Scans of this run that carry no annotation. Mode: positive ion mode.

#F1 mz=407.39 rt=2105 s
95.085=39.2;97.101=24.2;99.080=12.6;109.101=75.1;111.117=38.5;113.096=8.7;121.101=13.0;123.117=100.0;125.132=10.8;135.117=9.0;136.973=13.9;137.133=37.7;139.111=8.4;149.132=11.1;151.148=32.6;163.148=11.8;165.164=21.2;179.180=8.4;191.180=12.1;349.347=39.8;365.378=38.6;389.375=25.8

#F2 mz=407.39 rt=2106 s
109.080=10.3;123.073=14.4;137.118=6.4;151.157=12.0;165.208=6.9;179.194=6.7;183.129=4.7;191.226=4.3;205.214=4.9;207.190=3.9;233.272=5.3;277.101=6.8;295.177=22.3;323.340=3.3;333.291=3.5;347.356=4.3;349.329=27.4;351.301=5.9;365.322=6.9;371.350=14.6;389.354=100.0;390.248=6.5

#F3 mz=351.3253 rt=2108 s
95.085=65.8;97.101=38.0;109.101=92.7;111.117=36.0;113.060=22.5;121.101=16.3;123.117=86.0;137.096=22.0;137.133=100.0;151.112=17.1;151.148=46.6;165.127=25.5;165.164=33.7;179.144=25.6;179.180=26.6;183.138=52.4;207.175=23.3;221.190=18.4;249.221=21.0;315.305=19.6;333.315=63.6;351.322=76.7

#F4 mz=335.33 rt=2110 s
95.085=7.4;97.065=6.2;97.101=7.5;107.086=4.5;109.101=13.8;111.117=8.4;121.101=6.9;123.117=17.9;125.096=8.7;125.132=3.8;135.117=4.6;137.133=6.2;139.112=3.5;149.133=8.8;151.148=5.1;163.148=3.9;167.143=10.9;177.164=4.0;181.159=3.1;191.180=8.6;317.321=8.1;335.333=100.0

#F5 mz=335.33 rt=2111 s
97.102=7.0;111.086=9.0;123.103=14.2;125.148=9.4;135.172=6.7;137.120=9.4;139.171=4.6;149.172=8.6;151.184=10.8;163.207=5.9;167.165=25.9;177.210=11.7;209.132=4.2;219.266=5.1;221.270=3.2;223.220=2.7;233.263=8.9;251.255=4.0;277.330=8.1;291.347=5.6;317.339=100.0

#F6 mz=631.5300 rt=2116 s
363.275=1.3;364.279=1.6;431.337=5.7;432.340=13.0;433.344=5.1;462.336=1.5;475.400=4.3;476.404=10.2;477.406=3.9;488.403=1.8;489.404=0.9;517.397=5.0;518.401=26.8;519.404=16.3;544.466=5.3;545.469=3.4;557.474=1.0;558.480=1.6;615.504=1.7;616.506=1.2;631.530=100.0

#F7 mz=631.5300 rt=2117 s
364.299=3.0;365.337=3.3;431.440=7.8;432.378=19.1;433.369=7.0;462.393=4.6;475.521=3.1;476.452=6.7;477.445=2.7;487.449=2.1;488.468=7.3;489.484=3.4;517.661=27.6;518.499=100.0;519.433=49.4;543.563=2.6;544.544=13.7;545.534=7.4;600.588=2.0

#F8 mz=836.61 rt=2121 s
199.137=2.6;227.177=85.8;283.344=2.4;487.406=4.0;651.625=100.0;749.686=2.4;819.119=3.6;819.847=11.9

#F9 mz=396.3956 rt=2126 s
109.140=5.5;151.158=3.0;154.155=8.3;165.200=6.6;166.201=6.9;193.170=3.5;267.260=5.3;284.274=3.8;298.261=10.5;310.304=7.2;322.346=3.5;323.386=13.2;327.281=8.7;340.397=4.7;350.387=5.0;351.296=4.0;354.381=28.9;360.446=25.6;364.384=4.6;368.450=24.4;378.369=100.0;379.440=15.9

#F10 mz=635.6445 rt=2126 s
178.814=4.0;339.762=3.9;342.320=3.2;362.934=3.2;442.440=3.6;467.199=11.0;502.021=3.6;519.051=4.1;523.261=100.0;579.323=50.0;629.368=3.3

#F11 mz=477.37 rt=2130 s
109.085=7.3;111.150=2.5;123.132=6.3;137.156=5.8;151.075=13.2;179.194=4.3;191.212=4.0;193.170=6.9;319.185=2.4;335.348=4.1;361.321=2.5;364.261=4.4;365.304=3.7;389.345=3.4;417.392=3.5;419.514=3.9;420.374=3.9;421.337=15.9;431.415=3.5;441.453=10.2;459.422=100.0;460.286=10.2

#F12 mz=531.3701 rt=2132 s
149.122=2.4;169.159=3.1;205.205=2.3;211.148=2.8;233.270=2.7;264.317=6.3;283.015=5.3;378.241=6.1;387.381=2.9;391.255=2.3;419.272=2.8;457.346=5.6;471.468=5.0;473.466=7.8;474.274=2.9;475.391=29.9;485.759=4.0;486.442=4.7;489.543=4.3;496.479=6.5;513.387=100.0;514.444=11.6

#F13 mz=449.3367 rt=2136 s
123.087=14.0;125.051=3.2;193.242=4.3;233.276=2.8;290.292=3.0;291.305=3.4;295.291=3.2;309.064=4.0;319.366=3.4;347.292=3.0;349.405=4.4;361.406=5.4;371.255=4.8;375.314=4.7;389.426=5.2;391.310=7.0;393.364=4.3;403.401=5.4;413.418=12.3;421.509=3.7;431.385=100.0;432.367=7.6

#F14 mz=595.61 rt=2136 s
227.201=13.1;255.232=13.6;298.311=100.0

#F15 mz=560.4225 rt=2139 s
426.451=4.1;441.251=4.8;473.364=100.0;475.309=4.8;476.474=9.8;479.962=5.2;483.368=8.9;484.336=4.6;499.433=7.6;500.518=6.8;502.496=9.5;503.771=13.0;504.457=14.2;507.296=4.7;515.552=11.8;517.456=8.2;524.644=6.5;525.409=17.6;528.398=6.0;541.604=23.5;542.554=61.0;543.515=51.3

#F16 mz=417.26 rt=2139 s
305.130=16.1;361.193=100.0;417.256=16.4

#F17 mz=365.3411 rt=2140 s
95.085=54.2;97.101=28.4;109.101=83.5;111.117=24.2;113.060=100.0;123.080=31.9;123.117=86.8;127.075=29.0;137.096=37.4;137.133=70.4;141.091=24.7;151.112=26.4;151.148=56.9;155.107=36.6;165.127=21.0;165.164=28.1;169.123=18.0;179.143=24.5;179.180=22.7;319.336=17.4;347.331=28.7;365.341=44.5

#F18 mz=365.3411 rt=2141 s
123.094=8.2;137.121=10.2;151.138=13.1;165.156=8.5;169.198=11.3;179.168=8.6;183.135=9.7;193.158=9.6;197.151=14.9;207.205=10.4;211.130=14.6;221.223=9.0;225.185=22.8;239.215=22.6;253.217=15.6;267.208=22.0;281.259=28.9;291.313=14.0;295.288=20.7;309.309=17.8;319.358=31.7;347.349=100.0

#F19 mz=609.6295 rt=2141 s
94.051=6.4;132.162=7.0;256.998=6.4;296.332=15.8;298.311=18.0;312.326=51.2;351.777=8.4;352.394=15.1;355.069=7.7;383.141=18.1;423.174=31.4;424.172=7.0;439.204=88.5;457.004=8.2;479.235=100.0;495.266=15.9;497.244=43.0;535.297=49.9;553.307=41.8;590.654=13.2;591.357=16.9;602.336=7.2

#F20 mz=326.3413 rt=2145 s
125.144=4.0;166.203=4.6;181.203=5.6;183.200=3.8;209.154=4.9;224.261=3.8;241.241=4.0;242.262=4.3;251.139=8.4;252.024=5.3;258.216=4.0;266.309=5.0;270.235=11.3;280.332=10.8;281.300=5.5;282.264=8.1;290.333=17.5;291.358=4.0;294.299=7.9;308.345=100.0;309.271=17.7;310.281=3.5

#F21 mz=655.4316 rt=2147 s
184.026=16.3;297.257=22.0;309.279=26.0;327.388=16.5;341.379=16.9;367.295=20.9;369.341=18.3;371.317=46.4;429.348=16.9;475.480=33.4;505.514=15.9;525.494=16.2;539.137=17.8;543.460=100.0;551.316=16.2;567.517=17.7;595.342=25.4;597.675=21.2;599.329=48.3;620.639=47.7;637.594=99.9;638.548=49.9

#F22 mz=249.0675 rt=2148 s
95.123=6.1;123.157=15.7;127.042=12.7;133.068=4.0;136.172=3.2;137.182=12.0;147.146=6.1;149.114=9.8;157.120=4.8;161.149=15.4;179.184=16.3;189.171=7.0;191.190=2.8;203.198=9.4;205.188=18.7;213.192=3.2;221.255=10.4;222.925=2.4;231.216=100.0;232.275=6.4

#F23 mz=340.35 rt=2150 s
185.237=2.0;213.244=2.1;214.239=2.4;242.262=5.3;255.236=2.5;256.227=3.3;270.277=3.3;284.323=3.2;296.371=2.9;305.332=45.5;322.396=15.2;323.351=100.0

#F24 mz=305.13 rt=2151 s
249.068=85.8;305.131=100.0

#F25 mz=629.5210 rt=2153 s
341.306=1.4;363.274=2.2;431.337=22.2;461.335=3.0;475.400=7.7;487.401=3.0;500.408=1.2;517.398=42.6;543.462=8.9;557.478=1.2;614.500=2.0;629.524=100.0

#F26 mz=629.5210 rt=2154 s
341.324=9.6;342.311=2.8;364.299=3.5;431.319=22.8;461.340=5.4;475.422=3.2;487.421=8.2;517.412=100.0;518.153=2.6;543.472=14.6;599.551=2.2;612.530=2.2

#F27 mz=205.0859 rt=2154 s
121.101=62.4;135.081=50.0;135.117=92.8;149.133=67.0;152.973=27.0;176.963=27.8;203.074=32.0;205.087=100.0

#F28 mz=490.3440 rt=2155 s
109.101=3.5;121.900=2.4;123.003=2.4;123.117=3.4;165.053=2.3;168.910=3.3;265.062=6.5;266.068=5.8;321.125=27.6;322.129=43.0;336.365=4.6;377.188=37.4;378.191=100.0;434.251=9.7;461.150=2.6;465.682=2.3

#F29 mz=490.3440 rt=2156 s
377.178=5.0;378.253=9.1;432.658=3.7;433.261=16.8;434.240=100.0;434.910=2.4;455.304=3.8;472.376=14.5;473.370=13.0

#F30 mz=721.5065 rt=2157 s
184.162=15.0;312.345=12.9;400.444=9.7;417.512=9.5;519.219=14.8;591.666=10.0;601.471=9.3;606.744=45.4;623.395=9.4;633.715=10.1;661.722=28.1;662.692=23.1;663.634=42.7;672.861=11.1;677.388=10.4;678.432=10.9;685.721=22.4;686.918=17.7;689.681=10.2;703.496=100.0;704.585=48.3;710.671=11.1

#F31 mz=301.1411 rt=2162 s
123.165=11.2;135.061=5.9;149.164=16.2;163.116=5.8;175.001=6.7;187.200=9.2;188.956=9.5;213.075=13.0;223.106=6.9;227.223=9.6;229.216=8.7;237.160=11.0;240.197=39.0;241.096=8.1;243.178=8.5;245.296=24.5;255.262=8.1;266.225=6.4;272.287=12.9;282.302=27.6;283.307=100.0;284.215=13.2

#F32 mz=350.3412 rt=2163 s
97.135=9.8;98.025=34.0;109.083=8.4;112.080=38.3;124.086=9.2;126.118=7.6;127.060=7.8;139.119=8.2;151.153=7.5;152.110=7.4;154.156=11.5;168.170=9.0;196.241=9.6;197.188=7.6;206.196=15.0;212.222=10.9;238.247=7.4;294.350=12.2;296.269=9.8;304.774=12.2;332.337=100.0;333.374=51.7

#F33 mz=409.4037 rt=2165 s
95.085=52.0;97.101=56.2;109.101=100.0;111.117=56.8;121.101=9.9;123.117=95.8;125.133=25.8;127.112=9.9;135.117=10.0;137.133=47.7;141.127=9.7;149.133=16.8;151.148=53.0;163.148=14.3;165.164=27.5;177.164=11.0;179.179=14.3;191.180=16.8;193.195=11.2;205.195=8.5;391.395=11.6;409.406=11.1

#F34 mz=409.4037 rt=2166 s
95.090=7.3;97.087=4.8;109.091=11.5;111.097=8.5;123.116=16.3;125.122=9.9;137.117=8.9;151.141=20.4;153.201=4.3;165.147=12.8;179.196=6.6;191.246=5.4;193.147=9.2;207.168=8.3;233.245=3.6;249.280=3.5;267.304=4.0;349.344=4.8;351.400=3.7;353.347=4.9;373.438=19.7;391.406=100.0

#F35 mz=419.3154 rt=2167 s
71.071=9.4;85.082=30.3;113.082=8.5;127.069=80.9;141.143=8.6;148.992=7.6;166.999=2.2;261.210=11.5;275.098=100.0;279.271=4.4;289.136=10.8;293.147=23.1;307.216=3.7;362.281=2.9;363.192=8.7;401.470=3.9

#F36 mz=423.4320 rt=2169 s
99.127=92.0;123.127=16.5;125.144=5.0;137.106=6.0;140.124=73.2;151.197=6.3;155.171=41.3;157.189=6.0;165.207=3.7;183.229=3.9;193.208=4.2;195.214=4.5;255.182=4.7;279.326=4.2;284.275=5.4;307.312=3.6;321.200=3.9;363.340=5.7;367.321=38.4;387.438=9.0;405.493=100.0;406.398=10.8

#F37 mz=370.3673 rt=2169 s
167.181=2.9;296.291=6.8;310.348=3.3;314.334=33.6;324.387=14.5;325.383=21.4;334.353=2.9;335.375=14.3;342.305=3.9;352.405=100.0

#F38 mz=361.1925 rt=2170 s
249.068=27.3;250.071=10.2;305.131=84.3;306.134=51.8;361.193=100.0

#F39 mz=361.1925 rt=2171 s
249.155=3.0;250.109=3.3;305.144=67.8;306.160=100.0;344.315=5.2;345.184=6.2

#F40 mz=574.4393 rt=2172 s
227.219=86.1;228.232=27.9;255.254=100.0;256.255=43.5;292.251=18.8;363.238=9.5;427.308=11.3;455.318=12.8;460.111=8.8;473.373=14.3;511.475=10.7;515.407=13.2;516.708=9.9;518.667=25.3;528.436=9.2;529.472=22.1;538.689=21.9;539.481=15.9;555.453=12.1;556.472=93.7;557.368=40.7;565.447=14.8

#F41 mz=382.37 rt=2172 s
99.044=3.6;109.101=2.3;270.316=2.5;282.315=4.2;284.332=31.1;298.311=3.3;322.347=22.0;323.331=88.5;336.361=2.0;340.355=3.4;352.357=3.4;354.374=45.4;364.359=14.8;382.370=100.0

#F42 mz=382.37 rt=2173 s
298.370=5.8;322.375=9.3;323.349=33.3;326.371=2.6;352.428=7.4;354.406=100.0;364.415=60.3;365.428=13.6

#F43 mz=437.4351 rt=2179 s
95.099=28.2;97.114=33.0;109.123=61.1;111.127=38.8;123.100=51.5;125.144=45.7;127.162=8.2;137.130=46.2;139.186=25.2;149.119=10.7;151.174=80.2;153.138=22.4;165.169=36.1;193.205=57.6;219.235=6.6;233.269=18.9;235.260=17.8;249.256=7.6;392.318=16.2;401.442=53.6;419.448=100.0;420.367=30.7

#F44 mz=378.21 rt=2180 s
95.105=12.5;97.121=11.7;99.087=21.1;111.093=18.9;115.106=11.9;121.134=10.0;123.068=21.5;151.000=11.2;171.133=18.8;220.137=15.8;248.262=18.3;264.947=11.1;304.284=9.4;308.337=10.4;321.181=10.3;322.199=32.9;336.414=9.6;343.234=9.7;346.429=10.8;360.289=100.0;361.408=62.5;363.375=13.5

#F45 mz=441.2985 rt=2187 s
111.054=5.6;177.073=4.8;245.191=10.3;257.186=5.2;301.250=5.0;311.253=5.8;315.264=33.4;325.251=5.5;329.161=13.5;340.278=5.4;341.415=7.0;357.362=6.2;381.336=26.4;383.360=16.6;384.383=4.8;385.254=23.6;396.455=6.3;399.413=17.4;406.387=5.2;413.410=14.2;423.261=90.2;424.340=100.0

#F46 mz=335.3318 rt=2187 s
95.085=24.7;97.065=13.5;97.101=17.8;107.086=12.1;109.101=45.4;111.081=9.3;111.117=18.4;121.101=22.9;123.117=42.9;125.096=28.0;135.117=13.2;137.133=22.0;139.112=8.8;149.133=23.7;151.148=11.2;163.148=8.4;165.164=7.6;167.143=20.4;181.158=6.1;191.180=12.5;317.321=7.7;335.332=100.0

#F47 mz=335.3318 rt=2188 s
81.111=3.9;95.079=9.3;107.114=4.4;111.138=6.1;123.099=19.7;125.137=21.4;135.168=5.4;139.169=8.7;149.180=8.3;163.180=4.7;181.185=3.3;191.218=29.5;195.207=3.6;205.244=5.6;209.264=6.3;223.188=4.3;233.226=8.8;251.241=4.3;261.317=5.6;277.331=4.5;291.300=4.3;317.278=100.0

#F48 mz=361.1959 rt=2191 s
249.068=21.6;305.131=80.7;361.193=100.0

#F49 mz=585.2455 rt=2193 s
211.161=34.9;340.004=21.0;419.196=3.6;441.319=6.5;442.351=4.1;475.377=5.8;529.464=6.1;566.047=3.1;567.576=50.5;568.277=100.0

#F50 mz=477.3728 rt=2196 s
109.089=6.9;123.147=6.5;137.141=3.0;151.073=10.8;165.150=4.9;193.234=5.7;233.202=3.4;279.218=3.5;291.241=3.8;307.263=2.9;347.383=4.0;393.483=2.8;403.249=4.0;417.466=4.2;419.394=6.2;420.311=9.6;421.257=22.7;431.502=7.0;441.418=11.9;458.854=9.9;459.476=100.0;460.342=13.2

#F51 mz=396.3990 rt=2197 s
112.133=3.3;123.165=6.0;126.164=3.9;151.199=4.9;154.186=4.5;210.968=3.5;225.263=3.9;234.291=4.6;270.274=3.1;281.303=2.9;282.350=3.8;295.326=3.5;298.258=13.0;325.383=3.1;338.390=6.7;340.302=4.5;350.409=8.0;352.395=3.9;354.384=28.0;368.448=30.2;378.406=100.0;379.360=16.8

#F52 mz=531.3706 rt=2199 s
221.182=4.6;269.146=4.9;297.262=4.7;309.361=6.1;311.196=7.0;387.346=7.2;401.227=5.2;403.309=12.0;407.401=5.9;419.436=13.4;430.517=4.8;446.356=6.5;457.479=6.9;459.474=12.8;469.941=4.5;473.472=9.6;475.277=90.6;485.263=4.9;486.327=24.3;487.546=7.7;513.568=100.0;514.521=9.4

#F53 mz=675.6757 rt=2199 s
139.058=3.5;184.074=100.0;185.078=23.6;186.078=9.4;195.926=3.7;319.680=4.9;361.167=4.0;414.246=3.8;438.504=4.1;459.298=3.9;467.357=3.9;545.284=12.0;563.211=14.5;563.290=19.0;601.356=5.3;619.355=16.8

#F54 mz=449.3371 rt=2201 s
109.142=3.6;123.068=7.1;137.163=2.9;151.169=4.1;179.207=3.3;193.242=3.2;205.261=2.6;239.244=2.5;291.191=4.5;305.307=3.8;307.256=4.7;349.218=2.6;353.210=2.5;365.166=2.8;371.383=4.1;375.373=2.9;389.386=7.6;390.777=2.5;393.197=5.5;403.498=6.8;431.359=100.0;432.374=10.3

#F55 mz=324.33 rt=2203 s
71.051=2.2;97.132=11.7;111.139=8.1;123.133=4.2;125.142=5.7;139.139=3.4;198.222=2.5;212.155=5.0;226.130=4.3;242.289=5.6;254.308=4.3;265.260=3.1;268.315=5.2;279.099=100.0;288.334=2.0;316.373=2.4

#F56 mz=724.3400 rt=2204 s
283.263=14.3;364.294=100.0;383.429=14.7;460.561=14.4;533.567=20.0;539.428=13.8;583.710=13.0;591.591=20.5;600.606=20.0;612.542=16.6;626.631=15.6;630.070=13.0;630.762=15.6;649.683=13.7;663.731=17.2;664.583=21.5;665.611=17.2;666.570=19.5;689.667=20.0;705.750=23.4;706.621=94.3;707.604=65.2

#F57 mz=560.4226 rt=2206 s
123.091=4.2;142.005=4.4;308.835=4.7;363.322=5.5;406.421=5.9;421.374=4.5;434.371=5.1;448.473=4.7;473.311=100.0;474.343=5.8;476.399=11.1;500.382=15.7;503.321=6.2;504.505=18.6;514.582=4.4;515.605=8.1;517.395=15.4;518.573=5.6;525.335=8.3;541.581=12.1;542.512=39.1;543.482=38.8

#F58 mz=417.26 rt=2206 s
305.131=16.0;361.193=100.0;417.256=15.2

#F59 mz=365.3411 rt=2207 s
95.085=52.2;97.101=33.0;109.101=79.4;111.117=25.4;113.060=100.0;123.081=34.7;123.117=86.7;127.075=31.0;137.096=37.3;137.133=70.8;141.091=26.6;151.112=26.4;151.148=55.2;155.107=40.7;165.127=20.6;165.164=27.6;169.122=20.8;179.143=21.5;179.180=19.6;183.138=18.5;347.331=26.2;365.341=39.0

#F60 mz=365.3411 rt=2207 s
123.123=9.6;137.150=9.1;151.156=11.1;165.132=8.8;169.119=11.8;183.148=11.4;193.182=10.7;197.189=15.0;207.222=9.6;211.207=17.7;225.188=22.9;239.202=24.6;253.261=19.6;263.265=9.0;267.254=20.2;281.247=27.8;291.272=14.5;295.274=16.7;309.297=15.0;319.343=28.8;329.323=10.9;347.352=100.0

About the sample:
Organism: Homo sapiens
Acquired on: LTQ Orbitrap Velos
Sample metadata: material: primary human microvascular endothelial cells; method: lipidomics, positive mode, HSS T3 column, LTQ Orbitrap Velos; treatment: mock infection; extract: MPLEx chloroform phase (lipids); time: 36 h
Dataset: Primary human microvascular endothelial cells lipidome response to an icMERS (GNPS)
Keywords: omics, lipidomics, MERS-CoV
MassIVE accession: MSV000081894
